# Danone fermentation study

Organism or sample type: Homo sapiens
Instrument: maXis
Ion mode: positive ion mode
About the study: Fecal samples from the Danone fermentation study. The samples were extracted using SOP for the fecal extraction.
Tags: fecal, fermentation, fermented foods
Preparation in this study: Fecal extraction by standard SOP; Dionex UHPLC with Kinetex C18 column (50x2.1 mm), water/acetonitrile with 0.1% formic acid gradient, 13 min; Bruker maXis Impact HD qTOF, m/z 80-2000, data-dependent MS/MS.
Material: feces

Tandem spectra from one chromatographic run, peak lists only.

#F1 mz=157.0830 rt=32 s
strong (>30%): 157.0843
medium (5-30%): 150.9977 146.0248 134.0467 133.9753 128.0705 128.0170 125.0068 124.0525 95.0491 87.0421

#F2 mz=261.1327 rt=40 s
strong (>30%): 237.9023 237.0587 232.0513 225.1208 213.1131 211.8023 209.0705 207.0517 205.0517 197.9985 191.7716 184.0966 148.9961 143.1173 137.0460 127.0718 125.0871 85.0416

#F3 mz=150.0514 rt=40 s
strong (>30%): 142.0213 134.0947 105.0319 103.0437
medium (5-30%): 145.1584 135.1089 133.0405 123.0788 109.0670 106.0348 104.0111

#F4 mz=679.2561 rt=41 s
strong (>30%): 366.1365 365.1357 337.1040
medium (5-30%): 676.2081 573.9534 548.0369 543.7122 432.1420 422.9297 390.9590 384.8343 352.9220 339.2190 338.1134 288.9673 216.1037 198.1189 189.0116

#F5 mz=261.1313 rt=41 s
strong (>30%): 261.1317
medium (5-30%): 243.1337 238.9495 233.9498 226.9671 225.1067 221.0528 219.0544 219.0213 214.1472 209.0703 205.0454 192.0532 191.0834 174.9041 144.0784 128.0451 120.0103

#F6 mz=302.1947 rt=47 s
strong (>30%): 302.1933 102.0913
medium (5-30%): 258.2463 248.0119 237.0680 223.0418 221.0550 215.0625 201.1457 189.0055 187.0520 186.0581 167.0693 159.1152 143.0698 143.0301 128.1046 115.0722

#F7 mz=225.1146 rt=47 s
strong (>30%): 219.0497 215.0332 206.0883 203.0728 191.0156 184.9718 181.0787 175.0980 172.9424 163.0700 161.9705 161.0644 159.9656 153.0798 141.9987 131.0359 121.0639 116.9739

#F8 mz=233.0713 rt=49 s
strong (>30%): 215.0793 199.0706 196.1295 192.9485 191.0186 190.0075 187.0063 183.0081 179.9981 165.1107 160.9961 141.0903 141.0191 135.0782 113.0652 106.0476 105.0404 83.0470

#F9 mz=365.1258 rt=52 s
strong (>30%): 345.2069 329.1000 301.0081 283.0760 281.1356 257.0934 212.0818 209.0560 191.0613 183.1001 167.0312 144.0770 140.0466 128.0623
medium (5-30%): 291.0064 170.0645 163.0728 152.0598

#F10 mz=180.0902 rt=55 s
strong (>30%): 180.0899 171.0845
medium (5-30%): 168.0268 165.0778 162.0852 160.0591 159.0864 150.0676 145.9301 145.0522 135.0400 129.0198 127.0485 121.0661 120.0400 119.0189 118.0474 105.0303

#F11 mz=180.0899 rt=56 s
strong (>30%): 180.0920 171.0853
medium (5-30%): 171.1244 168.0848 165.0557 163.0692 162.0198 153.0654 151.0555 143.1056 135.0588 133.0080 127.0527 125.0932 124.0358 118.0443 109.0418 105.0675

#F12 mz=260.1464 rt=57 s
strong (>30%): 180.0892 125.0937
medium (5-30%): 252.0409 228.0371 219.0427 217.0746 197.0833 181.0954 173.0537 172.0878 171.0852 163.0007 156.8553 153.0566 143.1046 141.1250 133.0322 118.0420

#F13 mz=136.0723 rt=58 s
strong (>30%): 136.0715
medium (5-30%): 125.0360 119.0819 117.9594

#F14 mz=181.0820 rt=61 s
strong (>30%): 181.0816 165.0878
medium (5-30%): 171.0812 164.0667 159.9566 157.0385 138.0254 137.0593 131.9749 124.0543 122.0821 118.0462 112.9874 99.0448 93.0678
weak (<5%): 123.0430 98.0750 85.0617

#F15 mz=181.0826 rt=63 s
strong (>30%): 181.0811
medium (5-30%): 171.0788 170.9666 165.0908 159.9711 157.9661 137.0576 136.9529 131.9772 127.0513 124.0176 100.0380
weak (<5%): 147.0291 135.0811 125.0986 120.9615 91.0593

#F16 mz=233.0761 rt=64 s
strong (>30%): 233.0781
medium (5-30%): 215.0861 215.0220 211.1268 210.9438 209.0694 197.0180 178.0608 177.0269 157.0677 114.0911 106.0346
weak (<5%): 214.0656 204.0324 190.2209 186.0831 136.0717 105.0317

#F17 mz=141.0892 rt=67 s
strong (>30%): 141.0902 97.0640
medium (5-30%): 138.0496 131.9759 130.0549 129.0617 127.0515 126.0446 121.0488 118.0444 116.9725 113.9635 113.0957 109.0413 99.0381 97.9988 95.0840 81.0708

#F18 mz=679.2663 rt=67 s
strong (>30%): 366.1396 365.1370 337.1031
medium (5-30%): 607.7806 587.8245 519.0369 512.0652 482.1765 450.4970 367.1418 365.1024 338.1297 338.0953 265.0111 248.1303 142.0949
weak (<5%): 258.0381 211.0430

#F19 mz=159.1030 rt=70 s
strong (>30%): 141.0896 97.0639
medium (5-30%): 159.0993 150.0602 146.9619 141.9600 137.0587 136.0488 135.0192 125.0031 113.0994 99.0824 97.0091

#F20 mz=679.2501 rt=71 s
strong (>30%): 365.1353 337.1010
medium (5-30%): 532.1025 520.9358 500.7489 448.4773 443.5133 407.0512 400.8936 366.1396 339.1122 338.1169 337.1406 261.0095 223.0446
weak (<5%): 457.1183 407.1107 406.9631

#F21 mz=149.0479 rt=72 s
strong (>30%): 105.0335
medium (5-30%): 138.0542 132.0009 126.0448 123.0740 116.9850 105.1186 99.0844

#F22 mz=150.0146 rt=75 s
strong (>30%): 105.0332
medium (5-30%): 150.0127 140.9502 136.1008 135.1043 135.0385 132.0007 130.0553 122.0226 106.0409 103.0573 77.0392

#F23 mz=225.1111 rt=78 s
strong (>30%): 225.1102
medium (5-30%): 223.0922 222.0021 219.0506 208.9809 207.1045 198.1565 198.1270 197.1980 186.9505 184.9817 184.9679 174.9912 165.0937 165.0523 162.0760 161.9046 99.0444

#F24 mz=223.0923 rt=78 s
strong (>30%): 223.0952
medium (5-30%): 212.9839 205.0793 198.1319 180.1251 177.0065 173.0467 172.9551 165.0925 159.9704 105.0326
weak (<5%): 200.9685

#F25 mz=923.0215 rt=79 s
strong (>30%): 923.0159 789.9875 677.9764
medium (5-30%): 791.0259 565.9579 545.9584 453.9504 321.9279 319.9289 250.9109 247.9318 175.9864
weak (<5%): 557.6335 339.9428 268.9220 248.9216 245.9392 185.9497

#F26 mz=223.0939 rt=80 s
strong (>30%): 223.0922
medium (5-30%): 215.0163 207.1380 205.1079 204.2431 194.0616 189.1292 180.0036 178.0716 149.0628 148.1121 142.1023 141.0914 140.9845 105.0323
weak (<5%): 221.0061 217.0821 206.9971

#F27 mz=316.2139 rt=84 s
strong (>30%): 149.0592
medium (5-30%): 150.0634 105.0315
weak (<5%): 265.0552 216.1225

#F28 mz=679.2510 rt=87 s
strong (>30%): 365.1378 337.1050
medium (5-30%): 415.0915 366.1412 338.1116 291.0792
weak (<5%): 631.8084 483.5089 471.2108 460.1407 449.1518 365.0623 340.1154 326.9820 326.0384 287.0220 202.1139 167.0617

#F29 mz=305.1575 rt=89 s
strong (>30%): 305.1606
medium (5-30%): 303.1930 303.1348 287.0908 274.1004 273.0486 217.0386 213.0736 212.0358 210.0438 197.0061 192.0730 183.0267 179.0008 150.9774 107.0842

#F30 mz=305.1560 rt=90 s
strong (>30%): 305.1576
medium (5-30%): 303.0722 268.0987 265.0117 254.0274 253.8397 241.0829 229.0665 199.0255 195.0171 192.0345 168.9777 105.0331
weak (<5%): 289.0037 269.1245 261.0337 235.0487 117.9933

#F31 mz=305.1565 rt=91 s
strong (>30%): 305.1573
medium (5-30%): 303.1971 303.1334 303.0464 272.0369 265.1355 259.1405 254.0394 212.1686 192.0303 184.0052 183.1183 157.9552 149.0602 143.1050 136.9280
weak (<5%): 219.0352 150.0677

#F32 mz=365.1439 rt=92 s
strong (>30%): 363.1433 331.9117 308.0467 302.1153 299.0254 290.0291 266.0123 265.0090 239.0592 230.0757 224.9818 224.0733 215.0108 196.0574 180.0299 151.0740 139.0761 129.0696

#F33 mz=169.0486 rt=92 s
strong (>30%): 169.0513 141.0507
medium (5-30%): 151.0729 150.0023 135.0499 126.0343 123.0254 111.0413 109.0621 109.0250 84.9625
weak (<5%): 167.0143

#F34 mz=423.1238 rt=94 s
strong (>30%): 291.0850 223.0932
medium (5-30%): 365.1336 362.0135 292.0800 291.0123 229.0558 225.1088 222.9842 193.0051 169.0491 165.0554 161.0592 155.1802 151.0057 139.0354 123.0426 97.9701

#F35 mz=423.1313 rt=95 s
strong (>30%): 291.0855 223.0954 139.0386
medium (5-30%): 304.0807 292.0864 261.1097 228.0600 225.1064 224.0977 223.0651 207.0652 191.9341 181.0441 165.0531 150.0650 147.0428 123.0424 123.0282

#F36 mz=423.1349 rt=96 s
strong (>30%): 291.0853 223.0939 139.0386
medium (5-30%): 421.2107 346.0929 334.0930 292.0901 291.0518 278.1263 273.0779 264.1566 251.0846 165.0530 148.0459 147.0422 140.0416 125.0358 123.0435

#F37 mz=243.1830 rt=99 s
strong (>30%): 243.1845
medium (5-30%): 240.8942 233.0678 225.1667 215.1108 207.0067 200.9862 199.0328 175.0236 173.0386 157.0112 148.0805 141.9838 128.1093 123.1141 109.0616 107.0500 102.0892

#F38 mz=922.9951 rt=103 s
strong (>30%): 789.9916 677.9749 565.9659 321.9301 319.9318 247.9331
medium (5-30%): 808.0226 790.9969 678.9952 678.9496 677.9258 657.9838 563.9669 454.9289 339.9350 250.9117 234.9633 175.9865

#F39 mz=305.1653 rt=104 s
strong (>30%): 303.1396 286.9263 283.0220 254.0320 245.1003 240.0658 238.9966 214.0793 194.0978 160.0852 137.0617 130.0648
medium (5-30%): 227.0272 220.1039 218.0201 168.0108 146.0876 131.0446

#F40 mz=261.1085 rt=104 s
strong (>30%): 261.1098
medium (5-30%): 255.1022 244.0944 242.1706 241.0620 234.0819 233.0804 215.0146 211.1379 210.0468 192.8859 188.0725 178.0250 167.0174 164.1115 158.9967 151.0373 142.0754

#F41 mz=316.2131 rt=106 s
strong (>30%): 149.0586
medium (5-30%): 316.2123 150.0633 105.0323
weak (<5%): 123.1137 102.0902

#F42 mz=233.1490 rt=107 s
strong (>30%): 233.1504 220.0448 216.1593 197.0237 172.1374 154.1233 91.0532
medium (5-30%): 215.1329 210.0351 179.0208 169.0824 155.1276 148.0876 147.0756 103.0534 101.0210 98.9732 85.0336

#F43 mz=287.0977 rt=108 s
strong (>30%): 287.0988
medium (5-30%): 285.1675 258.0965 257.0970 256.0923 250.1601 230.0664 204.0123 202.1002 202.0579 185.0802 175.0419 175.0238 160.0281 159.0177 158.1140 125.0632 103.0416

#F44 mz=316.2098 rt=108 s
strong (>30%): 149.0596
medium (5-30%): 316.2083 150.0639 105.0327 102.0919
weak (<5%): 275.1624 128.1060 123.1180 115.0378 84.0822

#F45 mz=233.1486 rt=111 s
strong (>30%): 233.1490
medium (5-30%): 225.0648 221.0408 218.0653 215.0250 211.0555 209.1884 183.0607 180.0691 173.0837 172.9580 172.1466 159.0983 154.1213 149.8715 146.9654 105.0341 85.0391

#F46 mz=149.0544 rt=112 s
strong (>30%): 149.0579 105.0335
weak (<5%): 135.0998 126.9627 121.0244 87.0820

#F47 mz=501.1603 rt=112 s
strong (>30%): 501.1640
medium (5-30%): 499.1613 457.4964 451.5005 450.1143 428.1591 413.1178 326.1266 324.1115 317.0613 275.0597 269.1678 239.1331 208.0388 203.0609 202.0703 143.0795 137.0570

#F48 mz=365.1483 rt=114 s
strong (>30%): 363.1701 347.1673 309.2119 291.1027 283.0856 272.0829 255.0515 251.0485 243.0982 241.0623 239.0975 235.0731 231.0753 207.1086 205.0481 185.0826 181.0641 167.0718

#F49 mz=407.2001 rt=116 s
strong (>30%): 347.1648
medium (5-30%): 397.2575 349.1731 348.1684 328.0731 279.1039 278.9963 255.0051 233.0803 217.0768 212.0971 209.0718 205.1001 164.0757 114.0646
weak (<5%): 263.0699 187.0191 163.0757

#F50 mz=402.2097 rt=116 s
strong (>30%): 202.1057
medium (5-30%): 372.0646 359.1206 341.2245 336.3919 327.1960 269.0680 261.0613 242.1237 241.1385 217.0826 217.0487 214.0300 187.0212 162.0811 157.0694 156.1396 123.1164

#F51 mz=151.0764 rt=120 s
strong (>30%): 149.0439 135.1039 134.1024 131.9981 128.0239 123.0769 107.0424 106.0242 79.0476
medium (5-30%): 99.0024

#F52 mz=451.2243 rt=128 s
strong (>30%): 391.1953
medium (5-30%): 451.2273 393.2024 392.2005 386.8483 220.0630
weak (<5%): 411.0664 386.9852 310.1168 295.0602 293.6876 289.0769 281.0636 254.9599 243.9277 233.0715 217.0718 87.0450

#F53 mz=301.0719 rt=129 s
strong (>30%): 301.0740
medium (5-30%): 299.1520 282.2004 279.0425 277.0721 268.0700 263.1548 263.1063 245.1033 242.0220 222.0791 215.0594 211.0215 193.1374 189.1235 188.0687 162.0765 123.0493

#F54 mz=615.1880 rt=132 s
strong (>30%): 337.1027
medium (5-30%): 338.1051 301.0736
weak (<5%): 452.0913 444.1585 414.4240 339.1417 339.1156 337.1718 337.0474 303.0727 298.0602 215.1399 197.1329 159.0799

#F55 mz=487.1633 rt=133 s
strong (>30%): 301.0726 209.0777
medium (5-30%): 303.0687 302.0758 213.0873 210.0732 208.9993 178.9822
weak (<5%): 468.1744 351.1349 327.2196 299.1319 287.0728 186.0510 178.0836 151.0808 105.0600 103.0329

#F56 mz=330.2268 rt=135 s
strong (>30%): 149.0587 130.1203
medium (5-30%): 268.1591 213.1166 129.0579 127.1090 124.1177 123.1172 121.0985 106.0372 105.0339 90.0936
weak (<5%): 319.0989 223.0893 202.0824 124.9896 101.0113 85.0652

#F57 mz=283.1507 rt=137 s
strong (>30%): 283.1514
medium (5-30%): 281.1335 266.1430 265.1411 243.1450 143.0932
weak (<5%): 268.1077 265.1090 255.0935 223.1364 197.0062 159.0212 137.0645 124.1201 119.0711 105.0352 99.0461 95.0502

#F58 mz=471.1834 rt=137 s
strong (>30%): 471.1805
medium (5-30%): 469.1762 337.1033 235.0869 234.0868 155.0655
weak (<5%): 457.2353 330.1104 283.1477 259.0789 235.0654 229.1049 200.0659 187.1085 172.0385 151.8145 141.0157 140.0427

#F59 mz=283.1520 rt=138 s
strong (>30%): 283.1510
medium (5-30%): 281.1328 265.1383 243.1416
weak (<5%): 279.0826 258.9153 231.0736 199.1676 195.0916 166.0222 161.0481 158.0576 143.0940 129.0384 123.1184 114.0641 93.0716 81.0475

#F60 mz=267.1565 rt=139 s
strong (>30%): 267.1542
medium (5-30%): 255.0801 250.1189 249.1180 238.9272 232.0215 219.0350 206.0922 187.0809 175.0341 166.0974 131.0396 123.1204 121.0641 85.1008
weak (<5%): 173.0141 168.0728 158.9861

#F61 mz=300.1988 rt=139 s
strong (>30%): 269.2821 250.1559 245.1439 230.1361 216.1222 202.1060 194.1256 193.1580 193.1361 181.0465 159.0916 159.0644 151.0396 137.0854 135.0804 131.0823 123.1165 85.0651

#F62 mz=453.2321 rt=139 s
strong (>30%): 453.2300
medium (5-30%): 451.2039 436.2357 435.2177 435.1633 426.1772 413.2366 412.2450 388.7091 380.1553 365.7389 281.1301 265.1421 255.1852 242.0218 223.0266 151.0745 142.9443

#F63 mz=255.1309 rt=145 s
strong (>30%): 195.0977
medium (5-30%): 241.0349 239.1188 239.0639 219.0851 213.0357 196.1019 184.0623 171.0522 163.0060 160.1164 147.0657 138.0643 127.0777 115.0785 105.0322 96.0454 83.0219

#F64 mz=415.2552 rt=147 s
strong (>30%): 415.2577 216.1223 202.1127 177.1113 133.0854 89.0579
medium (5-30%): 413.2097 385.3335 294.0866 267.1295 255.0321 218.0041 215.0245 166.9833 166.0663 159.0636 119.0692 118.0839

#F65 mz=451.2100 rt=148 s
strong (>30%): 451.2158
medium (5-30%): 449.2384 449.1995 432.0346 415.2440 362.0411 360.6765 355.1364 276.1290 267.1580 244.1009 231.0604 225.0700 199.1439 149.0616 127.0585 114.1016 86.0967

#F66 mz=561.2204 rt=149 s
strong (>30%): 388.1327 387.1342 337.1046 249.0690 231.0545
medium (5-30%): 559.2773 530.2547 527.1566 458.6977 389.1429 338.1129 310.1383 285.0766 277.0693 250.0707 213.0440 201.0779 195.0302

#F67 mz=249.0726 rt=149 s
strong (>30%): 249.0726
medium (5-30%): 239.2165 233.1157 229.8360 213.0764 181.0472 160.0715 159.0439 129.0219 126.0555 105.0361 102.0934
weak (<5%): 200.0887 199.0615 195.0954 191.1003 171.0609 149.0979

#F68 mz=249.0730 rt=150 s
strong (>30%): 249.0706
medium (5-30%): 229.1216 221.0814 219.0659 215.0638 204.0792 202.0852 185.1409 183.0894 180.0689 178.0176 163.0860 161.0960 159.0889 158.0624 157.0874 149.0781 86.0932

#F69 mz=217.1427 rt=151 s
strong (>30%): 217.1411 173.0802 155.0698 155.0479
medium (5-30%): 215.0570 211.0941 205.0918 204.0797 204.0503 200.1511 198.0659 197.0105 196.0794 171.1043 157.0523 144.0972 111.0421 97.0969

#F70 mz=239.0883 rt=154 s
strong (>30%): 239.0867
medium (5-30%): 235.0807 228.9328 212.1408 196.0336 191.0425 178.9484 165.0870 159.0653 137.0611 134.0998 127.0233 127.0062 122.0341 115.0681 112.0306 111.0777 98.0757

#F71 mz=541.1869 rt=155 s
strong (>30%): 541.1926
medium (5-30%): 539.2717 477.2820 448.1775 433.1548 419.1449 360.6583 342.1149 338.1070 337.1028 329.0815 293.0880 285.0237 283.1274 261.1069 234.0825 181.0480 123.0427

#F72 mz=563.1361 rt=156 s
strong (>30%): 563.1324 337.1075
medium (5-30%): 383.0985 365.0886 354.0991 338.0974 321.1340 269.0081 268.1707 265.0664 251.1250 250.1516 182.0423 181.0515 165.0735 157.1143 137.0597 122.0678

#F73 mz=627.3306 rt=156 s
strong (>30%): 627.3265 568.3050 567.2943 181.0491
medium (5-30%): 469.2255 447.7007 383.1119 352.0663 343.1075 338.1022 309.1094 303.1443 271.1121 245.0868 241.0811 235.0723 199.0536 143.1065

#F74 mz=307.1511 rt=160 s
strong (>30%): 307.1499
medium (5-30%): 305.1443 305.0955 296.6776 278.1224 270.1364 264.1567 258.1428 256.1559 237.0544 167.0697 161.0222 135.0510 133.0298 104.0548 102.0948 86.0952
weak (<5%): 129.0703
